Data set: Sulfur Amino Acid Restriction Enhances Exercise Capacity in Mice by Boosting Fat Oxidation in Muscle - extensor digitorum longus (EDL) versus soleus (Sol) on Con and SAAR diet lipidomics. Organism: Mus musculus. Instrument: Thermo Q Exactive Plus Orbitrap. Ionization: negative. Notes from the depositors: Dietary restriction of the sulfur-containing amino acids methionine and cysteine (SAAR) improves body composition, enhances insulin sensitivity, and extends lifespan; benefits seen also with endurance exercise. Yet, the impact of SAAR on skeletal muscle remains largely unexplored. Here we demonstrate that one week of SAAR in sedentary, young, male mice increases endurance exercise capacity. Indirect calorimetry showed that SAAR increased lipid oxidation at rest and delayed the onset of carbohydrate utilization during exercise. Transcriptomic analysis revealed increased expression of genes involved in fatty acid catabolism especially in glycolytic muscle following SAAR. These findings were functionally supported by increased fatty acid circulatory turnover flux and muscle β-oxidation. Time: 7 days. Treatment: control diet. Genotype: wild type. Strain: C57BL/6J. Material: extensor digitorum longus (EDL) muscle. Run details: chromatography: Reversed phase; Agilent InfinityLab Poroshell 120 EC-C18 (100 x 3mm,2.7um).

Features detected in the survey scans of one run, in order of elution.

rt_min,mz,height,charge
9.29,461.291,9.4e5,-
9.29,379.189,8.7e5,1
9.29,413.210,8.6e5,1
9.29,463.328,6.3e5,1
9.29,731.608,3.9e5,1
9.29,758.627,3.5e5,-
9.29,399.348,1.9e5,-
9.29,755.652,1.8e5,1
9.29,335.259,1.8e5,-
9.31,309.186,9.4e5,1
9.31,437.291,7.9e5,1
9.31,358.296,2.7e5,-
9.33,608.394,6.9e5,1
9.33,437.269,2.7e5,-
9.33,562.313,2.7e5,-
9.33,219.175,2.4e5,-
9.33,337.286,1.4e5,-
9.36,778.595,1.4e6,1
9.36,775.621,1.0e6,1
9.36,253.217,1.0e6,1
9.36,417.314,5.5e5,1
9.36,463.341,3.5e5,1
9.36,461.312,2.9e5,1
9.36,381.575,1.4e5,-
9.38,669.401,2.2e5,-
9.38,384.112,2.2e5,-
9.38,427.355,1.5e5,-
9.40,263.202,3.4e5,-
9.40,379.247,3.0e5,-
9.40,807.451,2.7e5,1
9.40,367.297,2.7e5,-
9.45,395.244,1.2e6,1
9.45,220.147,1.0e6,1
9.45,273.186,9.3e5,1
9.45,449.254,5.9e5,1
9.45,701.427,5.1e5,1
9.45,323.259,3.9e5,-
9.45,425.327,3.5e5,-
9.45,433.317,3.1e5,-
9.45,670.408,2.9e5,-
9.45,906.570,2.4e5,1
9.45,910.544,2.3e5,-
9.45,606.342,2.1e5,-
9.45,449.192,1.9e5,-
9.45,235.170,1.9e5,-
9.45,251.144,1.8e5,-
9.45,215.144,1.6e5,-
9.45,988.576,1.5e5,-
9.45,413.354,1.5e5,-
9.45,904.513,1.4e5,-
9.45,229.144,1.4e5,-
9.45,467.411,1.4e5,-
9.47,237.165,1.5e6,1
9.47,737.403,1.0e6,1
9.47,764.423,9.1e5,1
9.47,239.180,7.5e5,-
9.47,397.369,7.1e5,1
9.47,313.274,4.7e5,1
9.47,369.301,4.5e5,-
9.47,251.202,4.0e5,-
9.47,715.443,3.9e5,1
9.47,253.160,3.3e5,-
9.47,361.275,3.0e5,-
9.47,393.337,2.7e5,-
9.47,240.184,2.6e5,-
9.47,535.437,2.5e5,-
9.47,203.144,2.4e5,-
9.47,353.189,2.3e5,-
9.47,351.231,1.5e5,-
9.47,598.433,1.5e5,-
9.47,259.119,1.4e5,-
9.50,695.312,8.7e5,1
9.50,975.546,5.3e5,1
9.50,514.374,5.1e5,-
9.50,597.452,4.7e5,-
9.50,847.485,4.6e5,1
9.50,487.356,4.0e5,-
9.50,671.414,3.1e5,-
9.50,630.377,2.8e5,-
9.50,619.434,2.7e5,-
9.50,479.282,2.4e5,-
9.50,239.144,2.4e5,-
9.50,608.357,2.2e5,-
9.50,558.401,1.8e5,-
9.50,257.139,1.8e5,-
9.52,300.038,1.1e6,-
9.52,935.499,1.1e6,1
9.52,528.181,7.7e5,1
9.52,285.243,6.9e5,-
9.52,850.458,6.6e5,1
9.52,637.366,6.0e5,1
9.52,460.043,5.4e5,-
9.52,309.174,5.2e5,-
9.52,823.440,5.1e5,1
9.52,462.040,4.9e5,-
9.52,521.327,4.5e5,-
9.52,977.562,4.3e5,1
9.52,698.286,3.5e5,-
9.52,585.395,3.4e5,1
9.52,353.200,3.3e5,-
9.52,567.463,3.3e5,-
9.52,284.177,3.2e5,-
9.52,542.406,3.1e5,-
9.52,475.081,3.0e5,-
9.52,279.163,3.0e5,-
9.52,563.409,2.9e5,-
9.52,299.698,2.8e5,-
9.52,732.446,2.5e5,-
9.52,583.458,2.5e5,-
9.52,438.200,2.3e5,-
9.52,551.432,2.3e5,-
9.52,231.087,2.1e5,-
9.52,471.082,1.4e5,-
9.54,611.411,1.3e6,1
9.54,393.204,1.1e6,-
9.54,937.565,8.5e5,1
9.54,439.196,8.0e5,1
9.54,999.812,6.4e5,-
9.54,463.208,4.7e5,-
9.54,422.230,4.6e5,-
9.54,724.275,4.5e5,1
9.54,435.177,4.3e5,-
9.54,779.621,3.7e5,1
9.54,955.538,3.4e5,-
9.54,641.318,3.2e5,-
9.54,868.498,3.2e5,-
9.54,679.351,3.0e5,-
9.54,967.631,2.8e5,-
9.54,215.092,2.4e5,-
9.54,363.215,2.2e5,-
9.54,473.166,1.4e5,-
9.57,629.478,1.4e6,1
9.57,463.283,1.2e6,-
9.57,703.395,9.6e5,1
9.57,239.202,7.5e5,-
9.57,437.236,7.0e5,1
9.57,624.499,6.1e5,1
9.57,431.329,5.8e5,-
9.57,515.387,5.1e5,1
9.57,641.406,4.8e5,-
9.57,377.214,4.7e5,-
9.57,477.082,4.2e5,-
9.57,339.254,4.0e5,-
9.57,675.390,4.0e5,-
9.57,236.105,3.8e5,-
9.57,955.584,3.7e5,1
9.57,300.376,3.4e5,-
9.57,433.330,3.0e5,-
9.57,474.082,2.9e5,-
9.57,703.493,2.5e5,-
9.57,507.405,2.4e5,-
9.59,509.421,1.4e6,1
9.59,727.515,9.1e5,1
9.59,490.302,6.8e5,1
9.59,539.431,6.2e5,1
9.59,465.280,3.7e5,-
9.59,481.243,3.3e5,-
9.59,341.197,3.0e5,-
9.59,447.346,2.9e5,-
9.59,717.378,2.8e5,-
9.59,902.503,2.4e5,-
9.59,979.575,2.2e5,-
9.59,377.085,2.2e5,-
9.59,808.478,1.5e5,-
9.61,487.327,1.2e6,1
9.61,681.400,4.8e5,1
9.61,744.396,3.0e5,-
9.61,384.311,2.7e5,-
9.61,519.311,2.6e5,-
9.61,488.359,1.9e5,-
9.61,371.259,1.7e5,-
9.61,579.463,1.6e5,-
9.61,401.270,1.5e5,-
9.64,596.393,6.6e5,1
9.64,353.306,5.9e5,-
9.64,957.597,5.3e5,1
9.64,625.427,4.3e5,-
9.64,464.286,2.9e5,-
9.64,553.447,2.8e5,-
9.64,969.647,2.7e5,-
9.64,294.180,2.7e5,-
9.64,656.474,1.5e5,-
9.64,257.103,1.5e5,-
9.64,770.457,1.4e5,-
9.64,651.383,1.4e5,-
9.66,451.252,8.3e5,1
9.66,971.614,8.0e5,1
9.66,886.508,7.1e5,-
9.66,647.407,6.5e5,-
9.66,572.417,6.0e5,-
9.66,717.411,4.6e5,-
9.66,793.635,3.7e5,1
9.66,965.596,3.5e5,-
9.66,638.514,3.0e5,-
9.66,738.291,2.6e5,-
9.66,457.317,2.4e5,-
9.66,612.449,2.1e5,-
9.66,501.372,1.8e5,-
9.66,787.464,1.6e5,-
9.68,465.304,9.2e5,1
9.68,826.487,8.9e5,1
9.68,542.197,8.2e5,-
9.68,741.530,7.2e5,1
9.68,391.229,4.0e5,-
9.68,449.192,3.7e5,-
9.68,493.298,3.6e5,-
9.68,765.641,3.6e5,1
9.68,453.212,3.4e5,-
9.68,327.290,3.3e5,-
9.68,349.275,3.0e5,-
9.68,870.512,2.7e5,-
9.68,834.464,2.6e5,-
9.68,665.398,2.6e5,-
9.68,997.586,2.5e5,-
9.68,707.382,2.5e5,-
9.68,643.459,2.2e5,-
9.68,425.231,2.0e5,-
9.68,623.489,1.9e5,-
9.68,528.390,1.9e5,-
9.68,869.501,1.9e5,-
9.68,507.310,1.9e5,-
9.68,375.234,1.8e5,-
9.68,373.239,1.7e5,-
9.68,488.098,1.7e5,-
9.71,985.629,1.3e6,1
9.71,314.042,8.7e5,-
9.71,731.426,7.3e5,1
9.71,477.223,5.5e5,-
9.71,979.615,5.3e5,1
9.71,465.395,4.9e5,1
9.71,769.454,3.1e5,-
9.71,427.307,3.1e5,-
9.71,752.307,3.1e5,-
9.71,754.306,2.8e5,-
9.71,491.097,2.7e5,-
9.71,655.333,2.7e5,-
9.71,487.392,2.5e5,-
9.71,377.231,2.5e5,-
9.71,748.585,2.2e5,-
9.71,689.406,2.1e5,-
9.71,489.096,2.0e5,-
9.71,721.564,2.0e5,-
9.71,517.403,1.9e5,-
9.71,411.384,1.7e5,-
9.73,611.468,1.2e6,1
9.73,481.426,1.0e6,1
9.73,633.450,7.7e5,-
9.73,511.437,5.1e5,-
9.73,544.421,3.4e5,-
9.73,418.275,2.5e5,-
9.73,359.259,2.2e5,-
9.73,388.285,2.1e5,-
9.73,609.474,2.1e5,-
9.73,485.098,1.7e5,-
9.73,531.429,1.7e5,-
9.73,423.348,1.6e5,-
9.73,437.306,1.5e5,-
9.73,313.749,1.5e5,-
9.75,474.059,4.4e5,-
9.75,397.332,3.6e5,-
9.75,887.512,3.6e5,1
9.75,771.469,3.4e5,1
9.75,476.055,3.4e5,-
9.75,523.437,2.5e5,-
9.75,333.220,2.4e5,-
9.75,351.231,1.8e5,-
9.75,713.596,1.6e5,-
9.75,345.243,1.5e5,-
9.78,563.408,1.1e6,1
9.78,289.217,9.9e5,1
9.78,389.291,7.4e5,-
9.78,275.202,5.4e5,-
9.78,379.247,3.7e5,-
9.78,469.353,3.2e5,-
9.78,645.412,2.3e5,-
9.78,477.394,2.0e5,-
9.78,455.410,1.5e5,-
9.80,551.408,3.1e5,-
9.80,265.217,2.5e5,-
9.80,351.290,2.3e5,-
9.80,529.425,1.9e5,-
9.80,927.812,1.7e5,-
9.80,586.432,1.6e5,-
9.82,904.555,5.4e5,-
9.82,685.396,5.0e5,1
9.82,852.502,4.4e5,1
9.82,701.391,4.1e5,1
9.82,553.227,2.5e5,-
9.82,245.103,2.0e5,-
9.82,631.494,1.8e5,-
9.82,257.819,1.8e5,-
9.82,273.134,1.8e5,-
9.82,600.448,1.7e5,-
9.82,403.285,1.6e5,-
9.82,453.179,1.5e5,-
9.82,740.616,1.5e5,-
9.85,733.566,7.8e5,1
9.85,415.307,5.2e5,-
9.85,669.510,3.2e5,1
9.85,337.237,2.3e5,-
9.85,407.353,1.9e5,-
9.85,591.440,1.9e5,-
9.85,299.150,1.5e5,-
9.87,760.585,6.4e5,1
9.87,757.610,5.2e5,1
9.87,973.629,4.3e5,1
9.87,478.227,2.1e5,-
9.87,407.220,2.0e5,-
9.87,298.193,1.8e5,-
9.87,345.163,1.6e5,-
9.87,524.440,1.6e5,-
9.87,467.279,1.6e5,-
9.87,207.139,1.5e5,-
9.89,313.388,1.3e6,-
9.89,350.176,7.3e5,1
9.89,439.379,6.0e5,1
9.89,543.200,3.1e5,-
9.89,719.427,3.0e5,1
9.89,569.458,2.9e5,-
9.89,687.411,2.2e5,-
9.89,643.459,2.1e5,-
9.89,658.489,1.9e5,-
9.89,255.822,1.6e5,-
9.89,263.950,1.6e5,-
9.89,385.275,1.5e5,-
9.89,962.569,1.4e5,-
9.89,239.129,1.4e5,-
9.89,474.285,1.4e5,-
9.92,810.492,5.6e5,1
9.92,383.317,4.6e5,-
9.92,595.494,2.4e5,-
9.92,661.424,1.9e5,-
9.92,553.483,1.8e5,-
9.92,445.346,1.5e5,-
9.92,411.201,1.4e5,-
9.94,848.566,3.0e5,-
9.94,387.291,1.9e5,-
9.94,961.629,1.7e5,-
9.94,523.473,1.7e5,-
9.94,664.965,1.7e5,-
9.96,409.368,1.2e6,1
9.96,993.860,8.9e5,1
9.96,864.561,5.6e5,1
9.96,386.195,4.7e5,-
9.96,491.410,4.0e5,1
9.96,819.649,2.6e5,1
9.96,373.275,1.9e5,-
9.96,471.348,1.9e5,-
9.96,485.348,1.9e5,-
9.98,301.055,1.4e6,-
9.98,725.642,6.1e5,1
9.98,359.176,5.4e5,1
9.98,530.197,5.4e5,1
9.98,793.627,4.0e5,1
9.98,304.226,3.6e5,-
9.98,437.192,2.3e5,-
9.98,315.253,2.0e5,-
9.98,283.207,1.8e5,-
9.98,440.255,1.6e5,-
9.98,607.494,1.6e5,-
9.98,945.791,1.5e5,1
10.01,253.254,4.0e5,-
10.01,657.510,3.1e5,1
10.01,441.212,1.5e5,-
10.03,659.549,5.1e5,1
10.03,385.169,2.9e5,-
10.03,679.633,1.9e5,-
10.03,427.166,1.9e5,-
10.03,405.264,1.6e5,-
10.05,393.337,8.3e5,1
10.05,465.223,5.9e5,1
10.05,479.410,5.5e5,1
10.05,683.594,4.6e5,1
10.05,302.051,4.2e5,3
10.05,439.251,4.2e5,-
10.05,912.560,3.2e5,1
10.05,707.427,3.1e5,1
10.05,925.797,2.0e5,-
10.05,949.631,2.0e5,-
10.05,807.609,1.9e5,-
10.05,369.204,1.5e5,-
10.05,527.431,1.5e5,-
10.05,577.424,1.4e5,-
10.08,699.601,9.3e5,1
10.08,841.627,8.9e5,1
10.08,779.588,6.2e5,1
10.08,397.205,6.1e5,1
10.08,831.555,4.2e5,1
10.08,555.442,4.0e5,1
10.08,686.569,3.7e5,1
10.08,481.298,3.2e5,-
10.08,997.765,3.1e5,1
10.08,829.631,2.7e5,1
10.08,363.290,2.2e5,-
10.08,379.229,2.0e5,-
10.08,365.306,1.8e5,-
10.08,811.587,1.8e5,-
10.08,812.589,1.7e5,-
10.08,805.611,1.6e5,-
10.08,823.622,1.4e5,-
